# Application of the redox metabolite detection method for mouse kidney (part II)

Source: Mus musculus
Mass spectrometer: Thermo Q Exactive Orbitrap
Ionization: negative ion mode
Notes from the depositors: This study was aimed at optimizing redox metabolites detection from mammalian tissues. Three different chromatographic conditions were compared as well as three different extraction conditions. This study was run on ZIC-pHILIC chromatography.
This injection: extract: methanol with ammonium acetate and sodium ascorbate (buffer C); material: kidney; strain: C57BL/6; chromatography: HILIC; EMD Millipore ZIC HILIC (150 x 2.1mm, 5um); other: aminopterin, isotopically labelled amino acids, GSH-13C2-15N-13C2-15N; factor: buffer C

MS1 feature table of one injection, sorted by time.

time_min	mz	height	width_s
12.14	158.944	1.7e5	46
12.14	216.929	8.5e4	35
12.17	197.987	3.9e5	26
12.17	247.010	1.9e5	14
12.17	360.971	7.5e4	18
12.21	638.034	1.6e5	14
12.21	604.071	1.5e5	15
12.21	301.532	6.2e4	13
12.25	230.530	3.6e5	12
12.25	462.067	3.0e5	14
12.25	478.088	9.7e4	12
12.27	484.049	6.3e4	13
12.28	318.512	1.2e5	16
12.28	192.920	9.8e4	126
12.28	83.014	7.7e4	26
12.32	116.929	5.6e5	39
12.32	85.030	3.6e5	24
12.32	380.048	1.4e5	40
12.34	369.000	6.4e4	17
12.36	90.971	4.8e5	13
12.39	640.143	1.3e5	14
12.39	626.193	7.9e4	12
12.43	116.983	3.5e5	11
12.43	161.009	1.1e5	168
12.43	740.191	9.6e4	13
12.43	251.016	8.5e4	25
12.43	427.184	7.9e4	14
12.47	115.077	4.4e5	17
12.47	625.189	2.3e5	14
12.47	224.916	1.7e5	45
12.50	127.999	1.8e5	50
12.58	174.017	6.6e4	81
12.65	304.061	1.8e5	13
12.72	78.959	1.3e5	63
12.72	616.978	8.7e4	16
12.72	264.952	7.6e4	55
12.76	289.010	3.8e5	13
12.76	85.030	1.8e5	70
12.76	323.029	1.3e5	16
12.78	622.994	3.8e5	16
12.78	402.996	2.2e5	15
12.79	121.030	4.7e5	72
12.79	361.042	1.9e5	12
12.79	113.025	1.4e5	22
12.79	644.976	1.3e5	15
12.79	237.871	9.1e4	20
12.79	638.961	9.0e4	15
12.79	612.002	8.4e4	11
12.79	265.148	8.0e4	137
12.79	390.982	7.8e4	18
12.79	359.990	7.2e4	13
12.79	200.994	6.8e4	17
12.79	289.512	6.2e4	10
12.83	321.984	8.3e4	7
12.83	238.870	8.0e4	23
12.83	234.872	7.7e4	20
12.83	623.998	7.2e4	17
12.85	349.042	5.2e5	14
12.85	347.026	2.3e5	20
12.87	240.871	1.3e5	23
12.87	345.058	8.7e4	15
12.90	231.992	8.2e4	26
12.94	90.971	5.0e5	33
12.94	251.016	8.0e4	56
12.98	131.083	9.9e4	17
12.98	142.999	6.4e4	41
13.05	115.076	4.3e5	9
13.05	345.215	6.8e4	15
13.12	124.007	7.3e4	11
13.19	122.968	4.7e5	76
13.23	254.015	6.2e4	28
13.27	135.945	9.4e4	141
13.27	264.908	7.6e4	75
13.30	129.019	6.2e5	17
13.30	115.076	4.8e5	28
13.30	127.004	2.6e5	22
13.30	174.955	1.3e5	82
13.34	194.940	7.9e4	109
13.41	95.980	2.7e5	230
13.41	258.891	7.8e4	47
13.45	74.994	1.2e5	204
13.45	134.973	7.4e4	121
13.52	232.925	2.1e5	75
13.52	124.007	1.0e5	9
13.56	147.030	4.6e5	51
13.56	289.020	9.9e4	17
13.56	238.889	6.3e4	41
13.59	129.019	5.7e5	22
13.59	111.009	1.6e5	54
13.70	90.971	5.1e5	26
13.70	115.004	4.6e5	9
13.70	346.056	2.1e5	4
13.70	132.030	1.2e5	9
13.72	323.146	3.3e5	21
13.74	311.169	8.3e4	39
13.74	345.128	7.4e4	21
13.78	310.878	8.4e4	52
13.81	258.921	1.5e5	188
13.85	90.971	5.0e5	11
13.85	154.948	3.0e5	85
13.85	173.958	2.3e5	86
13.85	235.954	6.6e4	17
13.92	198.954	1.5e5	327
13.96	129.019	5.4e5	22
13.96	293.176	2.8e5	256
13.96	298.914	1.2e5	110
13.99	347.026	1.1e5	21
14.06	313.186	6.4e4	14
14.07	237.125	1.6e5	162
14.07	185.091	9.1e4	22
14.07	235.121	6.7e4	23
14.09	99.009	1.2e5	280
14.12	117.929	5.7e5	6
14.12	90.971	5.3e5	10
14.12	91.040	6.7e4	66
14.14	138.942	1.0e5	313
14.14	153.113	6.6e4	19
14.22	317.890	6.3e4	19
14.24	90.971	5.6e5	21
14.27	127.040	6.7e4	4
14.32	279.233	5.0e5	3
14.32	281.249	4.0e5	3
14.32	283.264	1.4e5	4
14.32	276.932	8.5e4	92
14.37	96.977	1.9e5	49
14.37	155.108	7.7e4	276
14.37	216.854	7.4e4	90
14.37	146.025	6.4e4	41
14.39	114.934	4.8e5	43
14.39	178.903	1.5e5	202
14.39	143.916	1.5e5	153
14.39	320.896	8.7e4	67
14.39	113.061	6.8e4	245
14.42	145.014	1.3e5	58
14.42	196.910	1.0e5	88
14.42	199.000	6.5e4	234
14.44	94.993	3.0e5	93
14.44	118.927	3.0e5	214
14.47	350.861	1.5e5	90
14.49	273.883	2.2e5	169
14.49	274.881	9.1e4	76
14.49	270.889	6.9e4	12
14.52	156.943	4.9e5	154
14.54	111.009	1.5e5	196
14.54	169.087	8.5e4	12
14.54	242.873	6.6e4	9
14.57	90.971	5.2e5	49
14.57	192.911	3.7e5	217
14.59	368.872	6.8e4	25
14.62	115.076	5.4e5	64
14.62	128.035	1.5e5	82
14.62	290.894	7.9e4	9
14.62	287.945	6.8e4	34
14.62	78.959	6.4e4	49
14.64	290.945	2.8e5	5
14.64	274.950	1.8e5	3
14.64	88.988	1.0e5	9
14.64	163.062	7.4e4	286
14.64	155.072	6.1e4	18
14.67	316.890	2.1e5	70
14.69	115.076	5.4e5	28
14.69	195.086	3.7e5	24
14.72	99.926	7.9e4	40
14.72	109.041	6.4e4	4
14.74	129.019	3.5e5	88
14.74	178.060	6.7e4	22
14.77	301.051	1.1e5	24
14.77	274.950	9.9e4	3
14.79	183.113	2.1e5	24
14.79	116.924	6.5e4	10
14.82	131.083	2.1e5	24
14.82	235.079	1.5e5	19
14.82	118.933	1.1e5	64
14.82	238.870	9.9e4	36
14.82	256.890	7.0e4	7
14.82	229.062	6.6e4	18
14.82	239.871	6.2e4	21
14.84	240.871	1.5e5	45
14.84	116.933	7.3e4	28
14.87	315.894	7.7e4	7
14.89	89.024	3.3e5	18
14.89	147.030	2.1e5	109
14.94	237.871	8.9e4	12
14.97	244.875	9.4e4	67
14.97	118.041	8.1e4	83
14.99	131.035	8.3e4	175
15.07	134.047	6.4e4	28
15.12	112.986	7.0e4	94
15.12	172.886	6.1e4	52
15.14	76.970	2.9e5	10
15.22	135.945	8.8e4	153
15.24	138.911	1.9e5	118
15.24	156.921	1.1e5	178
15.24	169.087	7.5e4	51
15.24	116.924	6.5e4	9
15.27	105.019	1.4e5	33
15.29	222.915	3.7e5	384
15.29	96.970	3.2e5	127
15.29	96.977	1.9e5	22
15.42	145.014	9.1e4	19
